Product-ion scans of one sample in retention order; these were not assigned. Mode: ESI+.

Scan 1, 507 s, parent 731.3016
[{251.1540, 204} | {263.1160, 224} | {279.1115, 549} | {280.1123, 224} | {281.1253, 357} | {287.1187, 999} | {288.1216, 377} | {297.1198, 202} | {337.1624, 522} | {350.1600, 199} | {381.1386, 355} | {457.2001, 520} | {458.2067, 496} | {731.3027, 574}]

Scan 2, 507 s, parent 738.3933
[{131.0513, 44} | {164.0671, 92} | {178.0864, 51} | {196.0968, 120} | {197.1006, 63} | {280.0842, 45} | {280.1544, 79} | {294.0948, 167} | {295.1007, 91} | {310.1649, 999} | {311.1683, 217} | {312.1250, 154} | {313.1271, 44} | {337.1379, 157}]

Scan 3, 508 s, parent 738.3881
[{103.0523, 40} | {164.0699, 60} | {178.0857, 47} | {196.0965, 214} | {197.0964, 56} | {249.1609, 47} | {280.1500, 51} | {294.0937, 178} | {310.1649, 999} | {311.1687, 195} | {312.1241, 177} | {312.1616, 59} | {337.1379, 107} | {738.3899, 88}]

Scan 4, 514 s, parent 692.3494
[{164.0685, 168} | {178.0819, 121} | {211.0941, 117} | {254.1466, 80} | {264.1227, 999} | {265.1245, 254} | {266.1379, 116} | {267.1411, 79} | {278.1375, 262} | {292.1474, 89} | {308.1133, 142} | {351.1564, 99} | {352.1568, 115} | {363.2102, 82}]

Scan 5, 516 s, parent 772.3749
[{130.0642, 60} | {196.0950, 142} | {230.0424, 59} | {273.1953, 79} | {341.6730, 71} | {344.1480, 999} | {345.0475, 57} | {345.1507, 295} | {386.6867, 65} | {388.1376, 63} | {405.2283, 69} | {409.1400, 79} | {474.9299, 57} | {621.0587, 59}]

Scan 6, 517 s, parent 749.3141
[{144.0795, 150} | {188.0710, 185} | {253.0971, 193} | {279.1091, 262} | {281.1274, 843} | {282.1323, 189} | {301.1409, 193} | {333.1237, 193} | {365.1450, 173} | {451.1889, 489} | {452.1682, 170} | {469.1981, 999} | {470.2033, 504} | {749.3200, 256}]

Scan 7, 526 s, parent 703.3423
[{128.9567, 59} | {144.0798, 136} | {164.0726, 169} | {180.1970, 61} | {208.0970, 61} | {262.2540, 63} | {278.1386, 999} | {279.1360, 67} | {280.1571, 99} | {292.1534, 244} | {307.1402, 79} | {310.1718, 82} | {335.1966, 190} | {701.3328, 144}]

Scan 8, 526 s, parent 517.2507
[{144.0836, 288} | {156.0793, 139} | {169.0946, 130} | {170.0954, 317} | {207.0903, 139} | {255.1124, 314} | {266.1001, 149} | {267.1101, 999} | {268.1147, 144} | {279.1130, 177} | {323.1758, 293} | {324.1741, 182} | {337.1879, 279} | {355.2036, 333}]

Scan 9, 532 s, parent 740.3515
[{103.0525, 129} | {107.0492, 129} | {145.0847, 153} | {164.0699, 199} | {196.1001, 122} | {221.9553, 92} | {307.1376, 92} | {310.1635, 318} | {311.1664, 220} | {312.1214, 999} | {312.1692, 111} | {313.1270, 347} | {344.1482, 202} | {411.2024, 103}]

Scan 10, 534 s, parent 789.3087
[{265.0985, 125} | {309.0876, 97} | {325.1161, 282} | {326.1205, 98} | {363.1665, 112} | {419.1946, 180} | {421.2119, 196} | {465.2015, 999} | {466.2002, 324} | {701.3290, 162} | {702.3338, 104} | {713.2958, 90} | {757.2803, 88} | {789.3102, 536}]

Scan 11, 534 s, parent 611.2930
[{138.0546, 88} | {144.0822, 72} | {165.0542, 63} | {179.0699, 168} | {181.0963, 69} | {208.0974, 999} | {209.0999, 230} | {211.0961, 277} | {212.0983, 83} | {222.1153, 107} | {240.1214, 569} | {254.1369, 149} | {272.1480, 89} | {340.1527, 102}]

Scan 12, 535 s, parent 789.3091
[{281.1245, 145} | {325.1165, 189} | {326.1236, 89} | {366.1902, 90} | {419.1977, 149} | {421.2130, 184} | {465.1994, 999} | {466.2018, 347} | {685.2870, 90} | {701.3282, 153} | {702.3453, 108} | {745.3231, 97} | {757.2822, 84} | {789.3132, 537}]

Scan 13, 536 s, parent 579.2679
[{138.0545, 184} | {139.0395, 127} | {141.0499, 138} | {167.0753, 94} | {179.0689, 429} | {180.0989, 113} | {208.0955, 999} | {209.0942, 155} | {211.0952, 345} | {223.1428, 97} | {240.1243, 473} | {242.1333, 108} | {252.1074, 118} | {340.1469, 111}]

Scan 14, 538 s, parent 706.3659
[{144.0807, 400} | {164.0702, 244} | {254.1397, 106} | {278.1382, 999} | {279.1407, 140} | {280.1534, 187} | {281.1576, 120} | {291.2062, 178} | {292.1552, 195} | {306.1695, 107} | {308.1512, 136} | {310.1602, 240} | {312.1194, 168} | {335.1921, 123}]

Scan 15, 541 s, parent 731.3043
[{144.0805, 511} | {145.0851, 91} | {234.1145, 102} | {253.1010, 86} | {279.1112, 107} | {281.1264, 347} | {282.1317, 165} | {297.1203, 84} | {307.1455, 210} | {333.1308, 86} | {365.1484, 104} | {451.1888, 999} | {452.1893, 353} | {731.3011, 210}]

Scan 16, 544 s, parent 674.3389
[{164.0709, 290} | {165.0759, 49} | {166.0870, 70} | {178.0881, 43} | {278.1386, 999} | {279.1437, 201} | {280.1505, 166} | {292.1527, 272} | {292.2027, 42} | {293.1587, 97} | {307.1545, 48} | {335.1947, 190} | {352.1556, 60} | {381.1869, 48}]

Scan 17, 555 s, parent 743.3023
[{144.0829, 130} | {188.0683, 189} | {221.1266, 82} | {235.1151, 74} | {265.0971, 155} | {281.1203, 77} | {319.1858, 69} | {325.1184, 73} | {326.1297, 69} | {351.1288, 69} | {419.1885, 77} | {421.2119, 999} | {422.2130, 185} | {701.3457, 67}]

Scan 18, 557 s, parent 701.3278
[{114.9654, 120} | {144.0818, 999} | {171.1011, 187} | {221.1202, 187} | {249.1393, 138} | {251.1559, 201} | {263.1510, 199} | {277.1689, 155} | {281.1192, 163} | {307.1516, 277} | {309.1604, 189} | {364.2035, 307} | {566.7342, 134} | {701.3241, 659}]

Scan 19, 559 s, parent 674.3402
[{130.0619, 63} | {144.0839, 64} | {164.0720, 195} | {166.0760, 88} | {278.1385, 999} | {279.1431, 164} | {280.1495, 196} | {291.2061, 69} | {292.1568, 218} | {307.1505, 139} | {377.2245, 106} | {405.6611, 67} | {630.3402, 81} | {631.3491, 70}]

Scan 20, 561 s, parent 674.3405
[{164.0722, 226} | {178.0885, 124} | {208.0987, 56} | {236.1670, 90} | {278.1398, 999} | {279.1409, 291} | {291.2070, 71} | {292.1575, 67} | {307.1472, 64} | {335.1951, 127} | {377.2194, 65} | {395.2000, 92} | {420.2548, 69} | {630.3431, 67}]

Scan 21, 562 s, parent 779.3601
[{144.0806, 270} | {146.0610, 605} | {178.0876, 571} | {179.0860, 262} | {188.0702, 999} | {189.0740, 295} | {196.1022, 196} | {221.1276, 996} | {247.1329, 180} | {365.1551, 259} | {381.1845, 180} | {382.1829, 178} | {408.1925, 785} | {409.1919, 203}]

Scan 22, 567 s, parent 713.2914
[{144.0853, 83} | {165.0927, 92} | {172.1035, 84} | {212.0489, 92} | {282.1297, 95} | {308.1579, 95} | {330.1355, 91} | {345.1263, 120} | {433.1752, 999} | {434.1776, 318} | {435.1887, 107} | {495.1449, 91} | {620.1118, 95} | {713.2947, 327}]

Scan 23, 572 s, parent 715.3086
[{237.0991, 35} | {263.1180, 151} | {279.1136, 36} | {281.1283, 366} | {282.1326, 37} | {317.1297, 39} | {349.1577, 156} | {350.1590, 31} | {435.1909, 999} | {436.1973, 271} | {437.1999, 72} | {715.3150, 187}]

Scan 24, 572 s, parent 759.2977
[{184.1375, 88} | {260.1339, 95} | {281.1265, 367} | {282.0929, 88} | {282.1300, 121} | {289.1111, 116} | {301.2132, 95} | {325.1126, 111} | {333.1268, 128} | {393.1381, 186} | {479.1805, 999} | {480.1821, 475} | {481.1788, 139} | {759.2944, 353}]

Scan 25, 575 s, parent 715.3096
[{144.0835, 40} | {221.1081, 52} | {237.1054, 59} | {263.1160, 95} | {264.1194, 40} | {279.1118, 70} | {281.1272, 337} | {282.1332, 93} | {349.1559, 133} | {350.1583, 44} | {435.1905, 999} | {436.1954, 299} | {437.1955, 60} | {715.3088, 205}]

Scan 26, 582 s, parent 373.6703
[{143.0737, 184} | {144.0807, 999} | {145.0841, 136} | {215.9707, 77} | {216.0942, 120} | {217.1100, 83} | {220.0761, 77} | {251.1270, 109} | {259.0819, 74} | {314.1279, 129} | {314.6941, 74} | {315.1197, 101} | {336.1146, 74} | {365.1558, 77}]

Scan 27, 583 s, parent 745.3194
[{188.0692, 225} | {249.1350, 192} | {281.1284, 488} | {287.1190, 999} | {288.1211, 366} | {331.1092, 240} | {349.1583, 178} | {353.1505, 182} | {363.1346, 264} | {395.1588, 336} | {435.1919, 429} | {457.1959, 473} | {463.1822, 303} | {559.2302, 190}]

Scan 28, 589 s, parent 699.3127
[{144.0802, 999} | {251.1535, 324} | {263.1625, 210} | {277.1667, 329} | {281.1279, 249} | {307.1438, 255} | {309.1595, 212} | {349.1543, 290} | {351.1735, 218} | {352.1537, 229} | {364.1989, 238} | {373.1164, 305} | {405.1427, 246} | {419.2030, 223}]

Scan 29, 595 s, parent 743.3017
[{144.0819, 170} | {281.1264, 314} | {286.1151, 146} | {290.1071, 157} | {329.1200, 161} | {346.1389, 155} | {362.1575, 137} | {363.1695, 140} | {431.1573, 281} | {463.1872, 999} | {464.1917, 202} | {465.1918, 213} | {711.2778, 137} | {743.3005, 657}]

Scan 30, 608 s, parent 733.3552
[{144.0807, 698} | {178.0887, 83} | {221.1273, 135} | {267.1115, 82} | {281.1289, 999} | {282.1298, 200} | {307.1531, 111} | {321.1632, 101} | {352.1578, 113} | {364.1994, 255} | {421.2140, 473} | {701.3369, 85} | {702.3376, 82} | {733.3623, 214}]

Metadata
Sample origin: Psychotria acuminata
Acquired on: impact
Preparation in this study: Plant extracts analysed at 10x, 20x or 100x dilution by LC-MS/MS on a Bruker impact QTOF.
Material: plant extract
Dose: 100x dilution
Title: Psychotria Plant Extracts
